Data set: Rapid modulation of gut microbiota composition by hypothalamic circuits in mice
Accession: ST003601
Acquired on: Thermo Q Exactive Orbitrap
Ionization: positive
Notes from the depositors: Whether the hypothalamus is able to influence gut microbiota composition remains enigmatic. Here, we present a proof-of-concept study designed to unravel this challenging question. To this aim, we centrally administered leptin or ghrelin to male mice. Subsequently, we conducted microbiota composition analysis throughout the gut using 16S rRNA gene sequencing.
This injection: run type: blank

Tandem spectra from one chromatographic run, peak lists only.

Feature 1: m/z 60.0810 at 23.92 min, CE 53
```text
(60.081, 9999)
(60.045, 904)
(60.056, 167)
```

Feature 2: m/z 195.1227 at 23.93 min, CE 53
```text
(195.122, 9999)
(92.004, 7074)
(166.037, 6840)
(72.322, 5449)
(94.327, 5400)
(68.864, 5292)
(130.362, 5214)
```

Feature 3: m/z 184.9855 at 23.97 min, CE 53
```text
(61.928, 9999)
(116.972, 7397)
(120.965, 7397)
(92.002, 6489)
(57.935, 4941)
(117.980, 4631)
(54.044, 2737)
```

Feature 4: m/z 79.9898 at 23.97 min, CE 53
```text
(75.151, 9999)
(59.927, 9431)
```

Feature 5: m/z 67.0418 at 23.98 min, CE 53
```text
(55.272, 9999)
(58.435, 9932)
```

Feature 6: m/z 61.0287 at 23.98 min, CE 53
```text
(61.084, 9999)
(61.029, 4226)
(61.040, 4074)
```

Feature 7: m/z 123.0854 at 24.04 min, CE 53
```text
(123.086, 9999)
(80.049, 2441)
(95.060, 1327)
(96.074, 993)
(55.988, 959)
(59.061, 872)
```

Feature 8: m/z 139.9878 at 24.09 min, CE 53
```text
(66.362, 9999)
(86.640, 8793)
(69.471, 8261)
(79.999, 8027)
(63.677, 7865)
(55.157, 7817)
(67.665, 7074)
```

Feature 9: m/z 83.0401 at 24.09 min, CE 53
```text
(74.097, 9999)
(56.050, 7577)
(56.454, 4917)
(52.773, 4359)
```

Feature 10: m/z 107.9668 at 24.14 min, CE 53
```text
(92.004, 9999)
(94.576, 6515)
(72.174, 6286)
(62.761, 6255)
(78.393, 5899)
```

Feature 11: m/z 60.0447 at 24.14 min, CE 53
```text
(60.081, 9999)
(60.045, 977)
(60.056, 159)
```

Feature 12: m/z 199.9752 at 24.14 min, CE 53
```text
(195.047, 9999)
(135.770, 9154)
(66.064, 7865)
(125.203, 7612)
(80.562, 7070)
(66.847, 6899)
(63.663, 6596)
(54.442, 6420)
```
